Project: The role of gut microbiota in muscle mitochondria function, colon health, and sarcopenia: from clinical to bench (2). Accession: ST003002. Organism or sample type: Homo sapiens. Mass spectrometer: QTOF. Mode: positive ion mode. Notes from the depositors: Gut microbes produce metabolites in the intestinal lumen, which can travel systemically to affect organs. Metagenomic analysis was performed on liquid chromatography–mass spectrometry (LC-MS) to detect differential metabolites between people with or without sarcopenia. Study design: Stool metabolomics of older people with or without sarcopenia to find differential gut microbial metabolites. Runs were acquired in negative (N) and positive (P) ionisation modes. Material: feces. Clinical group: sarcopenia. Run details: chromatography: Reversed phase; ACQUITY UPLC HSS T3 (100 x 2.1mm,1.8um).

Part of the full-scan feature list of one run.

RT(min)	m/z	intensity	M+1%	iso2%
3.01	326.171	3.9e2	-	-
3.01	304.165	3.5e2	-	-
3.01	215.091	3.3e2	-	-
3.02	185.128	1.8e3	-	-
3.02	342.238	5.7e2	-	-
3.02	235.095	3.8e2	-	-
3.02	241.106	3.5e2	-	-
3.02	216.159	3.3e2	-	-
3.02	283.117	3.0e2	-	-
3.02	226.095	1.7e3	21	-
3.02	211.071	5.8e2	-	-
3.02	191.108	5.0e2	-	-
3.02	323.159	4.5e2	-	-
3.02	282.121	4.0e2	-	-
3.02	123.081	4.0e2	-	-
3.02	155.107	3.9e2	-	-
3.03	113.096	1.5e3	-	-
3.03	264.070	6.8e2	-	-
3.03	113.986	5.6e2	-	-
3.03	328.127	5.0e2	-	-
3.03	214.122	3.8e2	-	-
3.03	116.071	3.4e2	-	-
3.03	107.086	3.3e2	-	-
3.04	223.044	1.6e3	-	-
3.04	305.150	8.2e2	-	-
3.04	207.078	7.0e2	-	-
3.04	283.065	5.0e2	-	-
3.04	146.117	4.9e2	-	-
3.04	179.054	3.9e2	-	-
3.04	85.065	2.3e2	-	-
3.05	267.121	1.0e3	-	-
3.05	265.105	9.8e2	-	-
3.05	229.061	8.6e2	-	-
3.05	448.195	8.4e2	-	-
3.05	217.155	8.0e2	-	-
3.05	95.085	7.2e2	-	-
3.05	251.090	5.9e2	-	-
3.05	221.165	4.7e2	-	-
3.05	197.090	3.4e2	-	-
3.05	155.070	3.1e2	-	-
3.06	310.165	1.7e3	-	-
3.06	402.233	1.4e3	-	-
3.06	407.188	1.2e3	-	-
3.06	301.212	1.1e3	-	-
3.07	321.217	4.0e2	-	-
3.07	295.116	2.8e2	-	-
3.07	324.191	6.0e2	-	-
3.08	198.100	8.8e2	-	-
3.08	214.087	8.4e2	-	-
3.08	166.074	6.8e2	-	-
3.08	168.087	6.7e2	-	-
3.08	227.102	6.5e2	-	-
3.08	201.992	6.0e2	-	-
3.08	247.164	4.0e2	-	-
3.08	209.010	3.7e2	-	-
3.08	295.161	2.3e2	-	-
3.09	127.006	1.7e3	-	-
3.09	532.217	1.3e3	40	-
3.09	225.111	1.1e3	-	-
3.09	194.154	1.1e3	-	-
3.09	195.101	6.8e2	-	-
3.09	168.033	6.2e2	-	-
3.09	275.139	5.5e2	-	-
3.09	476.227	5.5e2	-	-
3.09	187.027	5.4e2	-	-
3.09	243.018	4.7e2	-	-
3.09	215.096	4.2e2	-	-
3.09	262.981	3.7e2	-	-
3.09	184.006	3.1e2	-	-
3.09	297.131	2.9e2	-	-
3.10	279.170	1.3e3	-	-
3.10	120.081	6.1e2	-	-
3.10	144.081	6.1e2	-	-
3.10	309.131	6.1e2	-	-
3.10	203.155	3.3e2	-	-
3.11	273.123	1.1e3	-	-
3.11	350.207	9.2e2	-	-
3.11	239.133	3.9e2	-	-
3.11	283.114	2.9e2	-	-
3.11	174.055	2.4e2	-	-
3.12	307.202	7.4e2	-	-
3.12	130.065	6.1e2	-	-
3.12	107.967	3.2e2	-	-
3.12	219.076	1.5e3	-	-
3.12	420.201	1.4e3	31	-
3.12	238.143	5.8e2	-	-
3.12	255.121	4.7e2	-	-
3.13	233.092	7.0e2	-	-
3.13	192.065	6.6e2	-	-
3.13	209.092	4.7e2	-	-
3.13	160.076	3.8e2	-	-
3.14	225.121	1.7e3	-	-
3.14	337.212	1.3e3	26	-
3.14	330.238	6.6e2	-	-
3.14	219.113	6.5e2	-	-
3.14	287.208	4.9e2	-	-
3.14	223.143	4.3e2	-	-
3.14	137.097	3.8e2	-	-
3.14	422.216	3.0e2	-	-
3.14	179.107	2.8e2	-	-
